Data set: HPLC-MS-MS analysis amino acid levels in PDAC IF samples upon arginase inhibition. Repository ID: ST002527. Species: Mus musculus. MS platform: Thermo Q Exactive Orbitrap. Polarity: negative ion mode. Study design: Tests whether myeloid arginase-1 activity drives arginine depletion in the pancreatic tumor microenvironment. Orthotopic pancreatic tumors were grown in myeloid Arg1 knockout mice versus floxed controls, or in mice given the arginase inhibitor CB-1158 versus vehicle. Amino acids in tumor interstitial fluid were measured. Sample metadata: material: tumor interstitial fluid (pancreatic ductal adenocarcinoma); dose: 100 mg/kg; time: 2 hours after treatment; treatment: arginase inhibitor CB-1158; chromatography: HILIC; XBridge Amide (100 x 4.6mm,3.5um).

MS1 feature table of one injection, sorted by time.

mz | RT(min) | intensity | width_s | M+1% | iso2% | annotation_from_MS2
61.0180 | 1.51 | 2.1e6 | 15 | - | - |
65.0145 | 1.56 | 3.3e6 | 18 | - | - |
61.0180 | 1.69 | 2.1e6 | 12 | - | - |
134.8948 | 1.74 | 2.5e6 | 25 | - | - |
88.0407 | 1.79 | 1.1e6 | 38 | - | - |
61.0180 | 1.84 | 1.9e6 | 5 | - | - |
60.0172 | 1.95 | 2.5e6 | 6 | - | - |
61.0180 | 1.97 | 2.1e6 | 24 | - | - |
134.8948 | 2.02 | 2.6e6 | 12 | - | - |
89.0247 | 2.05 | 4.7e6 | 38 | - | - |
119.0350 | 2.05 | 3.6e6 | 48 | - | - |
128.0355 | 2.05 | 1.4e6 | 48 | - | - |
155.0019 | 2.05 | 1.3e6 | 48 | - | - |
61.0180 | 2.17 | 2.0e6 | 6 | - | - |
61.0180 | 2.23 | 2.0e6 | 5 | - | - |
65.0145 | 2.33 | 3.4e6 | 9 | - | - |
134.8949 | 2.33 | 2.5e6 | 15 | - | - |
65.0145 | 2.40 | 3.6e6 | 29 | - | - |
60.0171 | 2.43 | 2.5e6 | 8 | 2 | - |
89.0247 | 2.48 | 4.7e6 | 28 | - | - |
155.0019 | 2.48 | 1.2e6 | 12 | - | - |
88.0407 | 2.48 | 1.1e6 | 31 | - | - |
134.8948 | 2.51 | 2.9e6 | 12 | - | - |
61.0180 | 2.51 | 2.0e6 | 14 | - | - |
128.0355 | 2.56 | 1.5e6 | 38 | - | - |
208.9347 | 2.61 | 1.0e6 | 172 | - | - |
61.0180 | 2.66 | 2.1e6 | 14 | - | - |
61.0180 | 2.74 | 2.1e6 | 15 | - | - |
89.0247 | 2.76 | 4.5e6 | 5 | - | - |
119.0350 | 2.84 | 3.4e6 | 11 | - | - |
60.0172 | 2.84 | 2.7e6 | 6 | 1 | - |
155.0019 | 2.84 | 1.2e6 | 11 | - | - |
89.0247 | 2.89 | 4.6e6 | 9 | - | - |
134.8948 | 2.89 | 3.9e6 | 14 | - | - |
128.0355 | 2.89 | 1.5e6 | 11 | - | - |
65.0145 | 2.92 | 3.5e6 | 50 | - | - |
116.9287 | 2.92 | 1.1e6 | 14 | - | - |
89.0247 | 2.99 | 4.6e6 | 14 | - | - |
128.0355 | 2.99 | 1.5e6 | 14 | - | - |
61.0180 | 3.02 | 2.1e6 | 11 | - | - |
250.1450 | 3.12 | 1.8e6 | 9 | 14 | - |
105.9605 | 3.12 | 1.6e6 | 5 | 2 | 8 |
134.8948 | 3.15 | 4.2e6 | 17 | - | - |
465.3050 | 3.15 | 2.0e6 | 9 | 27 | 4 |
239.0599 | 3.17 | 4.3e6 | 13 | - | - |
60.0171 | 3.17 | 3.6e6 | 12 | - | - |
165.0410 | 3.17 | 3.5e6 | 15 | 3 | 6 |
313.0788 | 3.17 | 2.3e6 | 16 | - | - |
155.0019 | 3.17 | 1.4e6 | 75 | - | - |
395.2460 | 3.17 | 1.2e6 | 22 | 24 | - |
307.1953 | 3.17 | 1.1e6 | 20 | - | - |
293.1794 | 3.20 | 3.5e6 | 20 | - | - |
231.1755 | 3.20 | 1.7e6 | 16 | 16 | - |
60.0171 | 3.22 | 5.0e6 | 9 | - | - |
119.0350 | 3.22 | 3.8e6 | 59 | - | - |
61.0180 | 3.25 | 2.5e6 | 15 | - | - |
136.8919 | 3.25 | 1.4e6 | 195 | - | - |
353.2007 | 3.32 | 1.6e6 | 14 | 19 | - |
449.3415 | 3.32 | 1.1e6 | 10 | - | - |
265.1481 | 3.34 | 3.6e7 | 14 | 12 | 4 |
104.3325 | 3.34 | 2.8e6 | 11 | - | - |
473.3845 | 3.34 | 2.2e6 | 8 | 33 | - |
417.0851 | 3.34 | 1.0e6 | 17 | 105 | - |
311.1690 | 3.36 | 4.1e7 | 13 | 18 | 4 |
325.1847 | 3.36 | 2.9e7 | 14 | 18 | 4 |
297.1533 | 3.36 | 2.2e7 | 11 | 16 | 4 |
319.2317 | 3.36 | 2.2e7 | 11 | 19 | 2 |
339.2005 | 3.36 | 8.9e6 | 16 | 23 | 4 |
445.3539 | 3.36 | 5.4e6 | 11 | 29 | 6 |
309.1744 | 3.36 | 2.9e6 | 14 | 17 | - |
417.2851 | 3.36 | 2.7e6 | 13 | - | - |
418.2965 | 3.36 | 1.6e6 | 14 | - | - |
205.1599 | 3.36 | 1.5e6 | 34 | - | - |
421.3101 | 3.36 | 1.5e6 | 13 | 26 | 31 |
397.2806 | 3.36 | 1.4e6 | 18 | - | - |
279.1638 | 3.36 | 1.2e6 | 19 | 19 | - |
417.2770 | 3.36 | 1.2e6 | 13 | - | - |
417.0142 | 3.36 | 1.1e6 | 18 | - | - |
431.3382 | 3.36 | 9.8e5 | 10 | - | - |
417.3227 | 3.39 | 1.0e9 | 14 | 26 | 4 |
305.2159 | 3.39 | 7.4e7 | 10 | 16 | 4 |
394.2819 | 3.39 | 3.4e7 | 19 | - | - |
400.3076 | 3.39 | 3.1e7 | 14 | 24 | 3 |
434.2667 | 3.39 | 7.9e6 | 13 | 22 | 4 |
403.3074 | 3.39 | 7.5e6 | 13 | 19 | 3 |
415.3077 | 3.39 | 5.2e6 | 13 | 24 | - |
374.2458 | 3.39 | 4.4e6 | 13 | 20 | - |
417.5533 | 3.39 | 1.6e6 | 15 | - | - |
417.0072 | 3.39 | 1.3e6 | 11 | 25 | - |
417.6307 | 3.39 | 1.1e6 | 10 | - | - |
393.3051 | 3.39 | 1.0e6 | 19 | - | - |
291.2002 | 3.41 | 1.2e8 | 11 | 15 | 4 |
417.5592 | 3.41 | 1.4e6 | 13 | - | - |
417.0973 | 3.41 | 1.3e6 | 10 | - | - |
365.3441 | 3.41 | 1.2e6 | 8 | - | - |
417.2995 | 3.43 | 7.3e6 | 13 | - | - |
417.2936 | 3.43 | 6.8e6 | 14 | - | - |
79.9568 | 3.43 | 3.5e6 | 8 | - | - |
283.1106 | 3.43 | 2.0e6 | 11 | 18 | - |
417.6381 | 3.43 | 1.6e6 | 17 | - | - |
311.2959 | 3.43 | 1.5e6 | 11 | 25 | - |
321.0444 | 3.43 | 1.5e6 | 13 | 16 | - |
277.1846 | 3.46 | 1.5e8 | 10 | 14 | 4 |
393.2783 | 3.46 | 1.5e8 | 19 | - | - |
389.2915 | 3.46 | 1.3e8 | 15 | 23 | 3 |
395.2752 | 3.46 | 4.5e7 | 19 | 24 | - |
473.2184 | 3.46 | 2.7e7 | 12 | 29 | 5 |
188.9866 | 3.46 | 1.2e7 | 11 | 8 | 4 |
365.2471 | 3.46 | 1.0e7 | 18 | - | - |
431.3022 | 3.46 | 7.3e6 | 11 | 23 | - |
331.2646 | 3.46 | 6.3e6 | 11 | 21 | - |
407.2574 | 3.46 | 3.5e6 | 12 | 23 | 25 |
410.2222 | 3.46 | 3.5e6 | 12 | 20 | 30 |
372.2765 | 3.46 | 3.4e6 | 12 | 21 | - |
116.9286 | 3.46 | 2.4e6 | 21 | - | - |
309.2802 | 3.46 | 2.0e6 | 12 | 20 | - |
359.2962 | 3.46 | 1.1e6 | 10 | 29 | - |
449.1739 | 3.48 | 6.3e6 | 14 | 30 | - |
329.2489 | 3.48 | 3.4e6 | 12 | 23 | - |
367.2438 | 3.48 | 2.9e6 | 18 | - | - |
239.0599 | 3.48 | 2.7e6 | 11 | - | - |
433.3176 | 3.48 | 2.5e6 | 11 | 27 | - |
61.9882 | 3.48 | 2.2e6 | 22 | - | - |
327.2334 | 3.50 | 1.8e7 | 11 | 25 | 2 |
305.2488 | 3.50 | 4.1e6 | 14 | 20 | - |
283.2644 | 3.53 | 9.1e7 | 14 | 19 | 2 |
303.2332 | 3.53 | 7.7e7 | 12 | 22 | 2 |
172.9916 | 3.53 | 3.7e6 | 12 | 8 | 6 |
307.2644 | 3.53 | 2.3e6 | 12 | 24 | - |
467.3154 | 3.53 | 1.6e6 | 11 | 26 | 27 |
153.0195 | 3.53 | 1.5e6 | 14 | - | - |
253.0178 | 3.53 | 1.2e6 | 10 | - | - |
281.2487 | 3.55 | 9.5e7 | 12 | 19 | 2 |
421.1557 | 3.55 | 9.7e6 | 11 | 20 | 29 |
89.0247 | 3.55 | 4.5e6 | 25 | - | - |
445.2003 | 3.55 | 4.2e6 | 10 | 24 | - |
366.2501 | 3.55 | 2.2e6 | 18 | 8 | 31 |
409.2737 | 3.55 | 2.1e6 | 12 | 20 | 37 |
451.1709 | 3.55 | 1.9e6 | 14 | 29 | - |
445.1869 | 3.55 | 1.9e6 | 11 | 26 | - |
301.2178 | 3.55 | 1.4e6 | 11 | 20 | 31 |
279.2332 | 3.57 | 1.5e8 | 12 | 20 | - |
267.2334 | 3.57 | 1.0e6 | 13 | 24 | - |
255.2331 | 3.59 | 1.9e8 | 13 | 17 | 1 |
277.2175 | 3.59 | 1.3e7 | 11 | 18 | 6 |
128.0354 | 3.59 | 1.9e6 | 45 | - | - | C5H6NO3-
315.2544 | 3.59 | 1.6e6 | 11 | 21 | - |
269.2486 | 3.59 | 1.4e6 | 12 | 19 | - |
253.2176 | 3.62 | 3.0e7 | 11 | 15 | 4 |
241.2174 | 3.62 | 2.1e6 | 11 | 19 | - |
353.2105 | 3.62 | 1.5e6 | 13 | 23 | - |
377.2106 | 3.62 | 1.0e6 | 13 | 20 | 57 |
251.2019 | 3.64 | 2.2e6 | 10 | 19 | - |
347.2595 | 3.64 | 1.8e6 | 8 | 22 | - |
227.2019 | 3.66 | 1.1e7 | 10 | 13 | - |
343.2284 | 3.66 | 3.9e6 | 10 | 23 | - |
249.1863 | 3.66 | 3.3e6 | 10 | 17 | - |
212.0025 | 3.66 | 3.0e6 | 8 | 9 | - |
134.8948 | 3.66 | 2.7e6 | 11 | - | - |
271.2279 | 3.66 | 2.4e6 | 14 | 19 | - |
225.1862 | 3.69 | 5.4e6 | 10 | 14 | - |
89.0247 | 3.69 | 4.7e6 | 10 | - | - |
355.2049 | 3.69 | 1.5e6 | 6 | 21 | 27 |
319.2283 | 3.71 | 1.5e7 | 9 | 21 | 2 |
144.0456 | 3.71 | 1.1e7 | 9 | 8 | - |
60.0171 | 3.71 | 5.1e6 | 65 | - | - |
65.0145 | 3.71 | 2.9e6 | 10 | - | - |
171.1393 | 3.71 | 1.6e6 | 10 | 10 | - |
138.0198 | 3.71 | 1.1e6 | 10 | - | - |
321.2439 | 3.71 | 9.7e5 | 10 | 21 | - |
223.1705 | 3.73 | 6.5e6 | 9 | 13 | - |
61.0180 | 3.73 | 2.7e6 | 10 | - | - |
299.2595 | 3.73 | 1.5e6 | 9 | 21 | - |
121.0296 | 3.76 | 2.5e6 | 19 | 7 | - |
199.1705 | 3.76 | 2.3e6 | 10 | 11 | - |
400.0033 | 3.76 | 1.9e6 | 10 | 12 | 5 |
293.2124 | 3.76 | 1.4e6 | 13 | 17 | - |
295.2281 | 3.78 | 9.4e6 | 12 | 18 | 2 |
401.0414 | 3.78 | 2.1e6 | 10 | 12 | - |
305.1608 | 3.78 | 1.4e6 | 10 | 14 | - |
197.1549 | 3.81 | 1.9e6 | 17 | 11 | - |
297.2437 | 3.81 | 1.8e6 | 17 | 19 | - |
269.2124 | 3.81 | 1.7e6 | 12 | 15 | - |
267.1967 | 3.86 | 2.3e6 | 9 | 14 | - |
112.9857 | 3.86 | 2.1e6 | 13 | 2 | - |
241.1811 | 3.93 | 1.4e7 | 7 | 15 | 1 |
279.1970 | 3.93 | 9.3e6 | 9 | 18 | 1 |
195.1393 | 3.93 | 2.8e6 | 9 | 13 | - |
243.1967 | 3.93 | 2.0e6 | 7 | 14 | - |
447.1349 | 3.93 | 9.6e5 | 7 | 22 | - |
89.0247 | 3.95 | 5.9e6 | 6 | - | - |
239.1655 | 3.98 | 2.0e7 | 7 | 15 | 1 |
193.1236 | 3.98 | 9.5e5 | 7 | 14 | - |
89.0247 | 4.00 | 5.2e6 | 6 | - | - |
169.1236 | 4.00 | 1.5e6 | 7 | 10 | - |
134.8948 | 4.00 | 1.4e6 | 6 | - | - |
385.2003 | 4.03 | 3.5e7 | 7 | 18 | 2 |
65.0145 | 4.03 | 2.9e6 | 21 | - | - |
157.1236 | 4.03 | 2.8e6 | 7 | 10 | - |
237.1498 | 4.03 | 2.0e6 | 7 | 15 | 5 |
213.1499 | 4.05 | 5.7e6 | 7 | 11 | - |
215.1654 | 4.05 | 3.2e6 | 7 | 11 | - |
239.0328 | 4.05 | 2.3e6 | 11 | 7 | 3 |
165.0923 | 4.05 | 2.3e6 | 7 | 9 | - |
187.1342 | 4.05 | 2.2e6 | 7 | 9 | - |
214.9884 | 4.07 | 1.8e6 | 11 | 4 | 27 |
351.2183 | 4.07 | 1.7e6 | 8 | 17 | - |
333.1114 | 4.07 | 9.7e5 | 8 | 14 | 29 |
393.2782 | 4.12 | 2.4e6 | 7 | 21 | - |
89.0247 | 4.14 | 8.5e6 | 11 | - | - |
217.0032 | 4.14 | 5.3e6 | 21 | 5 | 1 |
130.0875 | 4.14 | 2.9e6 | 211 | - | - |
128.0355 | 4.14 | 1.8e6 | 55 | - | - | C5H6NO3-
116.0718 | 4.14 | 1.7e6 | 79 | - | - | C5H10NO2-
61.9883 | 4.17 | 1.9e6 | 6 | - | - |
89.0247 | 4.29 | 8.4e6 | 12 | - | - |
126.9052 | 4.29 | 6.3e6 | 37 | - | - |
88.0407 | 4.36 | 1.4e6 | 122 | - | - |
60.0172 | 4.38 | 3.3e6 | 6 | - | - |
61.0180 | 4.38 | 2.3e6 | 7 | - | - |
61.9883 | 4.41 | 5.0e6 | 6 | - | - |
134.8948 | 4.41 | 2.9e6 | 6 | - | - |
89.0247 | 4.45 | 7.3e6 | 9 | - | - |
129.0559 | 4.48 | 5.5e6 | 38 | 6 | - |
89.0247 | 4.53 | 6.8e6 | 6 | - | - |
61.9883 | 4.62 | 6.7e6 | 14 | - | - |
89.0247 | 4.65 | 6.2e6 | 10 | - | - |
254.9818 | 4.65 | 4.0e6 | 19 | 5 | 3 |
209.9492 | 4.65 | 1.8e6 | 14 | 11 | 12 |
61.9883 | 4.72 | 6.8e6 | 9 | - | - |
65.0145 | 4.72 | 3.0e6 | 28 | - | - |
61.0180 | 4.72 | 2.4e6 | 40 | - | - |
89.0247 | 4.77 | 5.9e6 | 9 | - | - |
89.0247 | 4.84 | 5.3e6 | 9 | - | - |
155.0019 | 4.84 | 1.3e6 | 40 | - | - |
61.9883 | 4.86 | 8.3e6 | 10 | - | - |
155.0020 | 4.91 | 1.3e6 | 9 | - | - |
134.8949 | 4.94 | 9.3e6 | 25 | - | - |
136.8919 | 4.96 | 3.1e6 | 33 | - | - |
135.8949 | 4.96 | 1.1e6 | 33 | 4 | 30 |
60.0172 | 4.99 | 3.4e6 | 12 | - | - |
89.0247 | 5.01 | 4.4e6 | 20 | - | - |
65.0145 | 5.01 | 3.1e6 | 29 | - | - |
236.0049 | 5.03 | 7.4e6 | 32 | 6 | 2 |
112.0517 | 5.03 | 1.1e6 | 52 | - | - |
134.8948 | 5.06 | 8.6e6 | 10 | - | - |
146.9661 | 5.06 | 2.6e6 | 55 | - | - |
162.9400 | 5.06 | 1.2e6 | 17 | - | - |
61.9883 | 5.08 | 1.2e7 | 20 | - | - |
135.9210 | 5.11 | 1.0e6 | 10 | - | - |
108.9020 | 5.13 | 1.3e6 | 6 | - | - |
116.9726 | 5.13 | 1.1e6 | 9 | - | - |
110.8991 | 5.13 | 9.8e5 | 6 | - | - |
119.9471 | 5.13 | 9.6e5 | 9 | - | - |
208.9860 | 5.16 | 1.7e7 | 9 | 6 | 32 |
233.0304 | 5.16 | 1.2e7 | 12 | 9 | 1 |
129.0195 | 5.16 | 7.7e6 | 12 | 4 | - |
116.9287 | 5.16 | 3.1e6 | 9 | - | - |
155.0019 | 5.16 | 2.6e6 | 12 | - | - |
132.9466 | 5.16 | 1.2e6 | 9 | - | - |
241.1810 | 5.18 | 3.9e6 | 7 | 13 | - |
115.0038 | 5.18 | 3.8e6 | 12 | 3 | - |
416.0226 | 5.18 | 1.6e6 | 22 | 9 | 4 |
173.0093 | 5.18 | 1.2e6 | 10 | 6 | - |
71.0139 | 5.18 | 9.6e5 | 13 | - | - |
239.1654 | 5.20 | 7.7e6 | 6 | 14 | - |
248.0801 | 5.20 | 3.9e6 | 6 | 24 | - |
303.0724 | 5.20 | 2.2e6 | 7 | 14 | - |
265.0750 | 5.20 | 1.7e6 | 7 | 7 | - |
129.0559 | 5.23 | 5.9e7 | 6 | 7 | - |
385.2002 | 5.23 | 3.9e7 | 6 | 18 | 2 |
187.1342 | 5.23 | 6.8e6 | 7 | 10 | - |
213.1498 | 5.23 | 5.2e6 | 6 | 11 | - |
165.0922 | 5.23 | 2.7e6 | 6 | 10 | - |
215.1653 | 5.23 | 2.5e6 | 6 | 10 | - |
297.1347 | 5.23 | 2.0e6 | 6 | 15 | - |
357.1559 | 5.23 | 1.8e6 | 6 | 20 | - |
202.0512 | 5.23 | 1.6e6 | 7 | 10 | - |
188.9517 | 5.23 | 1.6e6 | 6 | - | - |
185.1185 | 5.23 | 1.2e6 | 7 | 9 | - |
237.1497 | 5.23 | 9.9e5 | 6 | 13 | - |
190.9488 | 5.23 | 9.6e5 | 6 | - | - |
351.2182 | 5.25 | 4.2e6 | 6 | 20 | - |
133.9919 | 5.30 | 1.6e6 | 10 | - | - |
171.1029 | 5.30 | 1.2e6 | 13 | 8 | - |
285.1822 | 5.32 | 7.5e6 | 11 | 14 | 1 |
61.0180 | 5.32 | 2.4e6 | 14 | - | - |
135.0124 | 5.34 | 1.1e7 | 8 | 4 | 4 |
261.1377 | 5.34 | 9.7e6 | 10 | 12 | 32 |
60.0171 | 5.37 | 4.0e6 | 30 | - | - |
65.0145 | 5.39 | 2.7e6 | 10 | - | - |
115.0402 | 5.44 | 9.2e6 | 14 | 6 | - |
65.0145 | 5.46 | 2.9e6 | 17 | - | - |
242.1763 | 5.51 | 2.8e6 | 12 | 13 | - |
289.0566 | 5.51 | 2.5e6 | 14 | 10 | 2 |
135.0453 | 5.54 | 8.7e6 | 12 | 8 | - |
125.0358 | 5.54 | 7.9e6 | 12 | 5 | - |
89.0247 | 5.54 | 4.7e6 | 23 | - | - |
374.2222 | 5.54 | 3.2e6 | 10 | 17 | 29 |
159.1028 | 5.66 | 3.4e6 | 13 | 8 | - |
89.0248 | 5.71 | 4.7e6 | 6 | - | - |
89.0247 | 5.75 | 5.1e6 | 4 | - | - |
487.3060 | 5.80 | 7.6e6 | 9 | 26 | 29 |
119.0351 | 5.82 | 3.9e6 | 52 | - | - |
60.0172 | 5.82 | 3.4e6 | 7 | - | - |
128.0355 | 5.82 | 1.8e6 | 76 | - | - | C5H6NO3-
80.9171 | 5.85 | 2.1e6 | 6 | - | - |
277.0599 | 5.87 | 4.4e6 | 13 | 10 | 33 |
60.0171 | 5.87 | 3.7e6 | 17 | - | - |
241.0831 | 5.87 | 2.3e6 | 11 | 9 | - |
301.1043 | 5.87 | 1.8e6 | 11 | 11 | - |
112.0234 | 5.87 | 1.3e6 | 6 | - | - |
121.0296 | 5.89 | 3.1e6 | 14 | 7 | - |
321.0095 | 5.92 | 3.7e6 | 10 | 9 | 94 |
65.0145 | 5.92 | 2.9e6 | 25 | - | - |
111.0200 | 5.97 | 8.0e7 | 12 | 5 | - |
78.9191 | 5.97 | 1.0e7 | 10 | - | - |
80.9172 | 5.99 | 1.2e7 | 13 | - | - |
78.9192 | 6.02 | 1.2e7 | 12 | - | - |
252.9355 | 6.02 | 1.1e7 | 16 | 6 | 97 |
89.0247 | 6.04 | 6.6e6 | 12 | - | - |
61.0180 | 6.06 | 2.4e6 | 17 | 3 | - |
89.0247 | 6.09 | 7.0e6 | 9 | - | - |
89.0248 | 6.11 | 6.6e6 | 10 | - | - |
60.0171 | 6.14 | 3.7e6 | 16 | 1 | - |
465.1667 | 6.16 | 1.4e7 | 7 | 17 | 3 |
306.9938 | 6.16 | 2.0e6 | 7 | 10 | 103 |
134.8948 | 6.16 | 1.3e6 | 6 | - | - |
263.0441 | 6.19 | 7.7e6 | 8 | 9 | 31 |
227.0675 | 6.19 | 2.1e6 | 9 | 8 | - |
155.0019 | 6.19 | 1.5e6 | 73 | - | - |
287.0886 | 6.19 | 1.2e6 | 9 | 11 | - |
369.2289 | 6.19 | 1.1e6 | 7 | 23 | - |
89.0247 | 6.26 | 1.1e7 | 11 | - | - |
87.0090 | 6.26 | 1.6e6 | 4 | - | - |
291.0723 | 6.28 | 2.9e6 | 10 | 11 | - |
117.0558 | 6.33 | 1.7e7 | 9 | 5 | - |
131.0715 | 6.33 | 3.8e6 | 9 | 6 | - |
61.9883 | 6.33 | 2.5e6 | 9 | - | - |
87.0090 | 6.35 | 2.3e7 | 7 | 3 | 1 |
178.0511 | 6.35 | 1.4e6 | 7 | 9 | - |
208.9860 | 6.38 | 3.9e7 | 27 | 6 | 31 |
261.0253 | 6.38 | 1.1e7 | 9 | 8 | 1 |
142.9987 | 6.40 | 2.4e7 | 29 | 5 | 1 |
279.0359 | 6.40 | 7.5e6 | 9 | 8 | 2 |
99.0087 | 6.40 | 6.9e6 | 7 | - | - |
191.0199 | 6.40 | 2.9e6 | 27 | 7 | - |
278.0519 | 6.40 | 1.4e6 | 7 | 9 | - |
236.0048 | 6.40 | 9.7e5 | 30 | 8 | - |
173.0093 | 6.42 | 2.2e7 | 19 | 6 | 1 |
226.0126 | 6.42 | 7.9e6 | 21 | 7 | 30 |
60.0171 | 6.42 | 3.9e6 | 42 | - | - |
119.0351 | 6.45 | 4.2e6 | 42 | - | - |
88.0407 | 6.45 | 1.3e6 | 69 | - | - |
129.0195 | 6.47 | 9.3e6 | 19 | 6 | 1 |
111.0089 | 6.47 | 4.4e6 | 16 | 5 | - |
190.0359 | 6.47 | 3.2e6 | 16 | 6 | - |
112.9881 | 6.47 | 2.5e6 | 16 | 4 | - |
85.0299 | 6.47 | 2.0e6 | 14 | 4 | - |
347.0260 | 6.47 | 1.8e6 | 11 | 10 | 3 |
254.0155 | 6.47 | 1.0e6 | 22 | 8 | - |
116.0718 | 6.50 | 1.6e6 | 95 | - | - | C5H10NO2-
71.0139 | 6.54 | 3.0e6 | 10 | - | - |
129.0558 | 6.54 | 1.5e6 | 16 | - | - |
156.9910 | 6.59 | 1.3e7 | 59 | 4 | 7 |
217.0032 | 6.59 | 4.6e6 | 47 | 6 | 1 |
155.0019 | 6.59 | 1.6e6 | 7 | - | - |
71.0140 | 6.62 | 3.6e6 | 10 | 3 | - |
135.0314 | 6.66 | 3.1e7 | 10 | 5 | 13 |
141.0171 | 6.66 | 1.6e7 | 27 | 4 | 1 |
243.0623 | 6.66 | 2.2e6 | 9 | 8 | - |
166.0181 | 6.66 | 1.5e6 | 11 | 5 | 4 |
89.0247 | 6.69 | 1.4e7 | 7 | - | - |
112.0517 | 6.69 | 1.8e6 | 11 | 4 | - |
155.0019 | 6.71 | 1.4e6 | 10 | - | - |
226.9966 | 6.74 | 7.9e7 | 7 | 7 | 32 |
134.8948 | 6.74 | 6.5e6 | 6 | - | - |
279.0391 | 6.74 | 4.0e6 | 10 | 8 | 27 |
103.0400 | 6.74 | 3.2e6 | 12 | 4 | - |
111.0089 | 6.74 | 2.5e6 | 10 | - | - |
92.9280 | 6.76 | 2.0e6 | 6 | - | - |
94.9251 | 6.76 | 1.3e6 | 6 | - | - |
145.0143 | 6.76 | 1.0e6 | 9 | - | - |
110.8991 | 6.78 | 1.6e6 | 27 | - | - |
89.0247 | 6.81 | 1.4e7 | 6 | - | - |
89.0247 | 6.89 | 1.9e7 | 8 | - | - |
124.9915 | 6.94 | 1.2e6 | 12 | - | - |
133.0521 | 6.97 | 5.6e6 | 8 | - | - |
145.0508 | 6.99 | 3.5e6 | 14 | 5 | - |
132.0125 | 6.99 | 1.5e6 | 5 | 3 | - |
117.0194 | 7.02 | 4.2e6 | 12 | 4 | - |
116.0354 | 7.02 | 1.6e6 | 15 | 5 | - |
94.9906 | 7.02 | 9.7e5 | 9 | - | - |
89.0246 | 7.04 | 4.4e7 | 7 | 3 | - |
128.0354 | 7.04 | 2.3e7 | 17 | 6 | 1 | C5H6NO3-
133.0521 | 7.04 | 6.2e6 | 10 | - | - |
61.9883 | 7.04 | 2.7e6 | 13 | - | - |
75.0089 | 7.04 | 1.3e6 | 26 | - | - |
267.0735 | 7.06 | 1.5e7 | 6 | 9 | - |
303.0503 | 7.06 | 1.1e7 | 6 | 9 | 32 |
